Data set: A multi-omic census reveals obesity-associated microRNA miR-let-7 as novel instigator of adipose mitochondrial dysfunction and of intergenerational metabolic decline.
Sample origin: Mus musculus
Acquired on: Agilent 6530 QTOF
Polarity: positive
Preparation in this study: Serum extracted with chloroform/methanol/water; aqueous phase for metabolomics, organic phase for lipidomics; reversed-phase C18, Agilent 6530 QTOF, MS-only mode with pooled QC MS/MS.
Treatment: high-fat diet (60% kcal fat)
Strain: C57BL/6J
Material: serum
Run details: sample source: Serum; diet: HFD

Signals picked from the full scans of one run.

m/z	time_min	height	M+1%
423.209	6.54	9.9e2	-
267.160	6.55	1.1e3	-
335.213	6.55	9.2e2	-
507.257	6.55	1.4e3	-
360.338	6.56	2.2e3	31
305.171	6.56	2.5e3	-
300.215	6.56	6.6e2	-
333.204	6.57	9.6e2	-
393.244	6.57	7.3e2	-
471.173	6.57	1.6e3	-
423.219	6.57	7.2e2	-
243.136	6.58	6.7e2	-
293.176	6.58	1.1e3	-
331.220	6.58	1.1e3	-
340.360	6.58	8.8e2	-
263.081	6.58	6.8e2	-
209.121	6.59	1.0e3	-
172.096	6.59	8.2e2	-
434.335	6.59	7.9e2	-
430.389	6.59	4.0e3	28
121.172	6.59	1.3e3	-
516.308	6.60	9.9e2	-
443.302	6.60	7.7e2	-
215.141	6.60	6.8e2	-
494.324	6.61	2.3e3	31
145.079	6.61	1.2e3	-
178.123	6.61	8.8e2	-
158.152	6.61	8.0e2	-
457.158	6.61	8.0e2	-
223.988	6.61	7.5e2	-
257.303	6.61	7.3e2	-
458.283	6.61	7.4e2	-
421.320	6.62	2.8e3	-
136.050	6.62	1.1e3	-
411.247	6.62	7.5e2	-
806.468	6.62	7.5e2	-
459.265	6.62	6.8e2	-
153.125	6.62	1.1e3	-
145.115	6.62	7.4e2	-
100.186	6.62	6.9e2	-
331.214	6.63	9.0e2	-
516.301	6.63	7.8e2	-
312.364	6.64	1.1e3	-
158.156	6.64	9.2e2	-
329.228	6.64	8.2e2	-
235.136	6.64	7.6e2	-
458.275	6.64	8.1e2	-
351.209	6.65	8.1e2	-
244.189	6.66	8.1e2	-
352.336	6.66	1.2e3	-
158.966	6.66	6.9e2	-
360.339	6.66	6.8e2	-
178.125	6.67	7.8e2	-
263.072	6.67	6.8e2	-
122.091	6.68	1.4e3	-
351.217	6.68	1.1e3	-
544.340	6.68	2.2e3	44
508.266	6.68	8.2e2	-
158.964	6.68	7.9e2	-
127.074	6.68	6.7e2	-
468.421	6.69	1.5e3	38
65.020	6.69	6.9e2	-
542.323	6.69	2.4e3	31
502.290	6.69	1.2e3	-
297.243	6.70	1.8e3	-
590.320	6.70	1.4e3	-
135.117	6.70	1.0e3	-
353.338	6.70	6.9e2	-
353.212	6.71	3.8e3	34
122.093	6.71	1.4e3	-
257.303	6.71	7.3e2	-
411.242	6.71	7.1e2	-
253.215	6.71	1.2e3	-
351.210	6.71	9.4e2	-
486.424	6.71	8.3e2	-
478.293	6.72	1.5e3	35
103.133	6.72	6.8e2	-
170.096	6.73	2.9e3	-
376.305	6.73	2.0e3	-
481.244	6.73	9.4e2	-
422.318	6.73	6.9e2	-
381.263	6.73	2.7e3	-
395.254	6.73	1.8e3	32
331.192	6.73	9.3e2	-
337.106	6.74	2.3e3	-
406.200	6.74	1.0e3	-
340.359	6.74	9.8e2	-
388.394	6.74	9.5e2	-
567.322	6.75	1.7e3	-
393.249	6.75	1.3e3	-
1034.749	6.75	1.3e3	56
746.444	6.75	9.1e2	-
457.162	6.75	6.7e2	-
147.077	6.75	9.9e2	-
335.218	6.75	9.3e2	-
64.082	6.75	6.8e2	-
285.206	6.76	2.0e3	-
323.164	6.77	1.9e3	-
864.509	6.77	9.1e2	-
140.069	6.78	1.2e3	-
